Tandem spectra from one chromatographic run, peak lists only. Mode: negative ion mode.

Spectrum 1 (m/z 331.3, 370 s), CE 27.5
[313.3,999],[314.3,206],[331.3,44]

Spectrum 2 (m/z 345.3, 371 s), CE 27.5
[313.3,999],[314.2,184],[327.4,11],[331.3,48],[332.3,11]

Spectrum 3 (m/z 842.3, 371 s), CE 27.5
[279.2,14],[377.2,35],[660.5,18],[677.7,16],[692.0,13],[694.9,64],[695.6,336],[719.3,51],[720.5,29],[721.5,558],[722.4,139],[764.4,10],[765.4,88],[766.5,39],[767.6,31],[778.6,15],[780.5,999],[791.6,16],[821.6,13],[827.5,20]

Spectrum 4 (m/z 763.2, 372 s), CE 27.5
[616.5,999],[627.7,21],[628.6,41],[629.6,148],[630.5,46],[642.5,148],[687.5,33],[688.5,16],[701.6,45],[745.3,12]

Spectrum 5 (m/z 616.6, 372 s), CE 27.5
[230.2,19],[255.5,68],[277.3,15],[280.4,35],[283.6,14],[303.6,16],[332.5,17],[350.3,207],[360.2,862],[378.4,999],[379.3,149],[410.3,97],[483.4,145],[503.2,117],[543.5,100],[553.7,33],[561.4,36],[566.6,51],[571.8,364],[572.5,14],[584.8,46],[598.4,75],[599.6,190],[616.3,90]

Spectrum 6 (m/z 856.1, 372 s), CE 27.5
[279.1,137],[281.3,329],[325.5,242],[337.5,166],[413.4,155],[431.3,149],[535.5,263],[588.0,154],[598.6,197],[674.6,150],[675.9,297],[687.5,230],[692.4,308],[693.2,174],[695.5,364],[719.3,187],[721.6,382],[722.3,557],[779.1,264],[780.6,999],[791.9,318],[793.8,754],[794.5,464],[796.4,310],[799.3,169],[811.9,289],[836.1,401],[839.6,143]

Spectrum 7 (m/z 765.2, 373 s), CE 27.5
[616.5,902],[617.4,999],[631.5,13],[642.6,85],[643.5,146],[687.5,40],[688.5,13],[701.6,40],[702.7,54]

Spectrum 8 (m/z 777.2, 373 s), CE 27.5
[284.3,31],[392.5,17],[451.3,28],[464.4,18],[495.7,17],[505.6,48],[511.2,33],[533.4,29],[641.7,74],[642.6,267],[643.6,999],[644.7,93],[686.0,22],[687.4,97],[688.7,25],[700.4,19],[707.6,30],[716.8,23],[719.7,19],[731.7,19],[733.0,24],[733.9,22],[743.9,50],[759.6,121],[760.6,51],[761.7,160],[762.7,36],[775.4,24]

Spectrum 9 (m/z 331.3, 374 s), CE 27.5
[313.3,999],[314.3,235],[331.3,46]

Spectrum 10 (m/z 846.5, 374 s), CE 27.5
[241.1,77],[269.4,174],[279.3,103],[297.1,48],[405.3,165],[567.3,430],[577.2,46],[585.3,80],[685.6,701],[687.6,43],[688.9,40],[696.7,88],[697.4,190],[698.5,227],[713.6,309],[714.7,159],[715.7,46],[722.8,44],[723.6,159],[724.4,569],[725.5,126],[756.9,85],[772.1,51],[781.6,123],[782.6,50],[783.5,999],[784.3,81],[801.3,44]

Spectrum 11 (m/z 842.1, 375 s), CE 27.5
[377.3,14],[500.2,12],[695.4,316],[721.5,538],[722.5,137],[765.4,92],[766.6,29],[767.7,11],[777.0,16],[778.8,33],[780.5,999],[828.4,18]

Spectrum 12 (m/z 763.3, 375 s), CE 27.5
[616.4,999],[629.7,25],[642.4,139],[701.5,72]

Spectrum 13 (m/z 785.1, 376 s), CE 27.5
[257.3,124],[280.5,173],[281.4,214],[283.2,143],[294.0,138],[301.1,586],[303.2,999],[339.1,204],[481.3,128],[498.3,168],[500.7,364],[506.9,184],[546.1,336],[562.3,263],[642.6,389],[690.6,169],[697.5,119],[698.4,127],[707.1,191],[716.8,152],[740.4,253],[741.2,191],[753.6,328],[754.5,132],[757.8,180],[762.5,199],[764.8,219],[766.6,238]

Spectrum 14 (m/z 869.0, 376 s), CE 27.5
[567.4,143],[577.5,94],[588.5,37],[594.3,40],[595.6,61],[604.2,47],[613.6,30],[630.2,32],[646.1,45],[719.0,39],[720.7,263],[721.4,83],[746.3,346],[747.4,184],[752.3,60],[754.5,56],[764.8,265],[767.8,38],[790.5,79],[804.2,65],[804.9,204],[805.5,999],[806.5,214],[824.3,169],[825.7,137],[826.9,56],[831.4,41],[847.3,46]

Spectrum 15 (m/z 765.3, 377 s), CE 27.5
[616.7,571],[617.5,999],[642.6,51],[643.5,154],[687.7,11],[701.9,19],[702.6,49]

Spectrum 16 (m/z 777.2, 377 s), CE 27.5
[364.7,58],[464.3,50],[474.1,146],[537.1,35],[616.6,999],[634.1,59],[642.5,231],[643.5,60],[670.9,435],[672.8,101],[676.9,72],[680.8,38],[684.8,122],[712.8,39],[718.8,41],[724.2,101],[726.0,128],[732.5,88],[733.2,68],[743.0,112],[744.9,66],[747.7,82],[751.1,67],[754.8,116],[755.8,102],[756.9,253],[757.7,43],[759.2,72]

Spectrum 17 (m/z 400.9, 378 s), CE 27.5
[189.0,10],[294.9,833],[296.0,41],[401.0,999]

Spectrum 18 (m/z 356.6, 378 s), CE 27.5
[137.3,15],[188.9,40],[205.0,25],[206.8,30],[208.0,12],[246.0,10],[294.9,989],[297.7,24],[310.1,34],[311.0,212],[312.4,999],[313.3,10],[315.1,20],[323.2,11],[324.0,27],[325.3,12],[333.4,49],[334.9,105],[337.1,121],[339.2,44],[340.2,31],[340.8,32],[348.8,19]

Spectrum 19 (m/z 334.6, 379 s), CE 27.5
[294.9,999],[296.0,26],[312.5,11],[315.3,16]

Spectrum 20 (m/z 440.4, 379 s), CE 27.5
[334.9,11],[365.1,11],[371.0,12],[378.0,18],[378.9,72],[394.9,132],[396.0,11],[397.1,47],[400.9,999],[401.9,36],[413.0,39],[417.9,14],[418.8,72],[419.7,31],[421.9,12],[423.2,15],[431.0,68]

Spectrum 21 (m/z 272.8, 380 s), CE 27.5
[227.0,10],[229.0,999],[230.1,16]

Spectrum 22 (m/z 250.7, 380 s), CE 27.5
[178.2,45],[179.0,43],[187.0,46],[188.9,191],[193.9,11],[195.9,18],[205.4,54],[206.7,999],[208.1,42],[218.1,10],[220.3,37],[221.2,14],[224.9,23],[232.9,80],[235.1,91],[236.0,19],[236.8,16]

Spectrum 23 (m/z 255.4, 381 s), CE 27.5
[110.2,28],[112.9,15],[120.9,12],[123.2,12],[140.1,11],[149.1,21],[155.2,34],[169.0,18],[178.1,22],[180.0,15],[182.1,22],[185.3,34],[189.0,13],[193.0,63],[211.1,199],[212.1,72],[212.8,11],[214.1,20],[222.7,80],[225.3,12],[226.3,49],[228.3,52],[236.9,999],[238.1,40],[241.0,55],[255.3,848]

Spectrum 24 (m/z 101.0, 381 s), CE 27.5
[57.0,262],[85.0,5],[100.9,999]

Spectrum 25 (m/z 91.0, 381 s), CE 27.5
[58.9,58],[71.0,89],[89.1,20],[90.9,999]

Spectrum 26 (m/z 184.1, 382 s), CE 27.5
[57.0,77],[69.0,116],[73.1,33],[74.1,31],[85.0,31],[87.0,50],[88.9,488],[93.1,61],[101.0,79],[106.9,18],[109.1,122],[111.1,23],[112.7,64],[120.4,46],[123.2,62],[124.3,82],[125.0,51],[127.0,22],[139.0,999],[140.0,201],[141.0,452],[142.4,44],[146.9,107],[150.9,37],[155.2,77],[165.0,298],[166.1,110],[167.1,150]

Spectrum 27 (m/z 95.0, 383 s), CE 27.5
[50.9,2],[94.8,999]

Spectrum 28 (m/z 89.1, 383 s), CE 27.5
[88.1,92],[89.0,999]

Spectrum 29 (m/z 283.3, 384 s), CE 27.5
[127.1,60],[162.3,28],[170.8,36],[176.1,67],[215.8,31],[221.0,39],[222.2,45],[224.2,75],[225.1,41],[237.0,44],[238.4,201],[239.0,344],[240.0,187],[242.7,241],[247.3,55],[252.9,48],[254.8,166],[257.1,137],[258.2,68],[261.2,232],[263.9,187],[265.0,999],[265.9,346],[273.3,177],[274.2,186],[275.0,304],[281.1,30],[283.3,105]

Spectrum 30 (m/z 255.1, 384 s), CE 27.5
[210.2,11],[210.9,17],[211.9,15],[236.8,999],[237.8,48],[245.8,14],[246.8,11],[255.1,130]

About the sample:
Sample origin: Rattus norvegicus
Instrument: Thermo Q Exactive Orbitrap
Preparation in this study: Brain hemisphere flash frozen in liquid nitrogen; reversed phase ACE Excel 2 C18-PFP column (100 x 2.1 mm, 2 um); Thermo Q Exactive Orbitrap, positive and negative modes.
Method: negative mode, reversed phase C18-PFP
Material: brain tissue
Sample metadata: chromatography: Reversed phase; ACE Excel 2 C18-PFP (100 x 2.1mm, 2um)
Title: Cocaine administration and withdrawal
